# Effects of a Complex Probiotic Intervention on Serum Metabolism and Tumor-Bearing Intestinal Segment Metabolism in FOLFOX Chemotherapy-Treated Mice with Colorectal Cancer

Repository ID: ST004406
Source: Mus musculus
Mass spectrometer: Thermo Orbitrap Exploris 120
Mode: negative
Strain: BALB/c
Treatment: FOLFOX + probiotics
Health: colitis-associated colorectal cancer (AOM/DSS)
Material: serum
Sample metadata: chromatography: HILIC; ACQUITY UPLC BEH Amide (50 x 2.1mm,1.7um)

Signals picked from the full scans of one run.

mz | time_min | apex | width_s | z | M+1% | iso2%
391.907 | 5.08 | 8.6e5 | 19 | 1 | 22 | 15
247.989 | 5.08 | 6.2e5 | 21 | - | - | -
232.924 | 5.08 | 5.1e5 | 35 | - | - | -
314.929 | 5.08 | 4.7e5 | 29 | - | - | -
355.977 | 5.08 | 4.0e5 | 21 | 1 | 16 | -
236.952 | 5.08 | 3.8e5 | 37 | 1 | 19 | 4
315.926 | 5.08 | 2.9e5 | 29 | - | - | -
103.040 | 5.08 | 2.8e5 | 11 | 1 | 5 | -
295.919 | 5.08 | 2.6e5 | 24 | - | - | -
325.966 | 5.08 | 2.5e5 | 21 | 1 | 14 | 11
237.950 | 5.08 | 2.2e5 | 35 | - | - | -
232.978 | 5.08 | 1.9e5 | 32 | - | - | -
373.896 | 5.08 | 1.8e5 | 24 | 1 | 20 | 18
166.983 | 5.08 | 1.6e5 | 36 | - | - | -
124.040 | 5.08 | 1.6e5 | 43 | - | - | -
227.100 | 5.08 | 1.5e5 | 23 | 1 | 8 | -
319.062 | 5.08 | 1.5e5 | 20 | - | - | -
196.994 | 5.08 | 1.5e5 | 58 | - | - | -
310.901 | 5.08 | 1.3e5 | 21 | - | - | -
398.122 | 5.08 | 1.3e5 | 22 | - | - | -
294.992 | 5.08 | 1.3e5 | 19 | - | - | -
111.008 | 5.08 | 1.3e5 | 28 | - | - | -
227.004 | 5.08 | 1.2e5 | 32 | - | - | -
96.969 | 5.08 | 1.2e5 | 26 | - | - | -
173.957 | 5.08 | 1.2e5 | 48 | 1 | 18 | -
425.122 | 5.08 | 1.2e5 | 22 | - | - | -
469.884 | 5.08 | 1.1e5 | 19 | 1 | 36 | -
154.947 | 5.08 | 1.1e5 | 45 | - | - | -
307.956 | 5.08 | 1.0e5 | 19 | - | - | -
240.870 | 5.08 | 9.7e4 | 30 | - | - | -
94.980 | 5.08 | 9.5e4 | 34 | - | - | -
278.999 | 5.08 | 9.0e4 | 21 | - | - | -
403.943 | 5.08 | 8.9e4 | 16 | 1 | 28 | 24
330.031 | 5.08 | 8.8e4 | 24 | - | - | -
233.923 | 5.08 | 7.8e4 | 34 | - | - | -
238.869 | 5.08 | 7.3e4 | 29 | - | - | -
433.954 | 5.08 | 7.0e4 | 21 | - | - | -
356.170 | 5.08 | 6.5e4 | 43 | - | - | -
256.960 | 5.08 | 5.8e4 | 22 | - | - | -
279.996 | 5.08 | 5.8e4 | 19 | - | - | -
370.868 | 5.08 | 5.7e4 | 22 | 1 | 38 | -
98.024 | 5.08 | 5.6e4 | 40 | - | - | -
142.050 | 5.08 | 5.4e4 | 41 | - | - | -
248.988 | 5.08 | 5.0e4 | 24 | 1 | 21 | -
125.024 | 5.08 | 4.8e4 | 34 | - | - | -
249.986 | 5.08 | 4.6e4 | 16 | - | - | -
304.927 | 5.08 | 4.4e4 | 21 | - | - | -
115.040 | 5.08 | 4.2e4 | 44 | - | - | -
283.256 | 5.08 | 4.1e4 | 17 | - | - | -
221.154 | 5.08 | 4.0e4 | 46 | - | - | -
293.890 | 5.08 | 3.9e4 | 20 | - | - | -
174.946 | 5.08 | 3.8e4 | 27 | - | - | -
296.919 | 5.08 | 3.8e4 | 18 | - | - | -
181.014 | 5.08 | 3.7e4 | 49 | - | - | -
160.061 | 5.08 | 3.7e4 | 12 | - | - | -
467.140 | 5.08 | 3.1e4 | 17 | - | - | -
316.925 | 5.08 | 3.1e4 | 30 | - | - | -
156.001 | 5.08 | 2.8e4 | 38 | - | - | -
288.908 | 5.08 | 2.6e4 | 22 | - | - | -
337.966 | 5.08 | 2.6e4 | 21 | - | - | -
234.913 | 5.08 | 2.5e4 | 27 | - | - | -
185.118 | 5.08 | 2.5e4 | 12 | - | - | -
298.246 | 5.08 | 2.4e4 | 8 | - | - | -
398.023 | 5.08 | 2.4e4 | 23 | - | - | -
73.029 | 5.09 | 8.3e4 | 46 | - | - | -
174.954 | 5.09 | 8.2e4 | 30 | - | - | -
90.027 | 5.09 | 4.5e4 | 41 | - | - | -
87.008 | 5.09 | 3.7e4 | 42 | - | - | -
129.055 | 5.09 | 2.8e4 | 46 | - | - | -
229.979 | 5.09 | 2.8e4 | 23 | - | - | -
136.991 | 5.09 | 2.7e4 | 38 | - | - | -
451.873 | 5.09 | 2.6e4 | 17 | - | - | -
141.016 | 5.10 | 7.2e5 | 5 | - | - | -
88.988 | 5.10 | 3.4e5 | 11 | - | - | -
75.008 | 5.10 | 2.3e4 | 10 | - | - | -
471.882 | 5.12 | 2.5e4 | 19 | - | - | -
89.024 | 5.13 | 1.0e6 | 9 | - | - | -
234.871 | 5.15 | 6.3e4 | 22 | - | - | -
126.905 | 5.15 | 4.3e4 | 25 | - | - | -
284.919 | 5.15 | 3.6e4 | 20 | - | - | -
84.951 | 5.15 | 2.6e4 | 21 | - | - | -
82.954 | 5.17 | 6.4e4 | 26 | - | - | -
237.870 | 5.17 | 6.1e4 | 22 | - | - | -
234.921 | 5.17 | 4.7e4 | 43 | - | - | -
244.960 | 5.17 | 4.7e4 | 34 | - | - | -
239.870 | 5.17 | 4.4e4 | 20 | - | - | -
292.945 | 5.17 | 3.7e4 | 33 | - | - | -
194.905 | 5.18 | 1.5e6 | 53 | - | - | -
195.905 | 5.18 | 2.4e5 | 53 | 1 | 9 | -
116.928 | 5.18 | 1.5e5 | 13 | - | - | -
208.934 | 5.18 | 1.2e5 | 39 | - | - | -
192.911 | 5.18 | 8.1e4 | 51 | - | - | -
242.872 | 5.18 | 4.1e4 | 20 | - | - | -
236.869 | 5.18 | 3.6e4 | 22 | - | - | -
318.847 | 5.18 | 2.8e4 | 17 | - | - | -
292.890 | 5.19 | 1.6e5 | 24 | - | - | -
350.860 | 5.19 | 1.3e5 | 42 | - | - | -
372.970 | 5.19 | 5.1e4 | 18 | - | - | -
254.960 | 5.19 | 3.8e4 | 35 | - | - | -
306.856 | 5.19 | 2.6e4 | 14 | - | - | -
210.931 | 5.20 | 4.9e4 | 33 | - | - | -
444.903 | 5.20 | 4.2e4 | 21 | - | - | -
196.903 | 5.22 | 7.7e4 | 53 | - | - | -
334.896 | 5.22 | 3.8e4 | 23 | - | - | -
396.864 | 5.22 | 2.8e4 | 19 | - | - | -
340.930 | 5.24 | 6.9e4 | 15 | - | - | -
286.910 | 5.24 | 4.7e4 | 22 | - | - | -
256.919 | 5.24 | 3.3e4 | 43 | - | - | -
351.859 | 5.24 | 3.3e4 | 44 | - | - | -
885.547 | 5.24 | 2.8e4 | 6 | - | - | -
360.933 | 5.24 | 2.4e4 | 39 | - | - | -
337.897 | 5.26 | 3.7e4 | 39 | - | - | -
390.832 | 5.27 | 2.4e4 | 23 | - | - | -
428.837 | 5.30 | 3.0e4 | 27 | - | - | -
88.988 | 5.35 | 1.0e5 | 13 | - | - | -
116.928 | 5.52 | 5.8e4 | 5 | - | - | -
538.860 | 5.52 | 2.8e4 | 30 | - | - | -
418.901 | 5.53 | 6.1e4 | 35 | - | - | -
254.881 | 5.58 | 2.7e4 | 38 | - | - | -
272.882 | 5.62 | 7.4e5 | 45 | - | - | -
141.016 | 5.62 | 3.4e5 | 6 | - | - | -
273.882 | 5.62 | 1.7e5 | 43 | - | - | -
274.879 | 5.62 | 6.6e4 | 48 | - | - | -
270.888 | 5.63 | 4.1e4 | 28 | - | - | -
252.883 | 5.63 | 2.5e4 | 35 | - | - | -
116.928 | 5.67 | 7.9e4 | 9 | - | - | -
141.016 | 5.69 | 3.5e5 | 5 | - | - | -
116.928 | 5.73 | 8.1e4 | 3 | - | - | -
119.017 | 5.81 | 9.7e4 | 14 | - | - | -
116.928 | 5.81 | 9.7e4 | 5 | - | - | -
141.016 | 5.83 | 3.4e5 | 10 | - | - | -
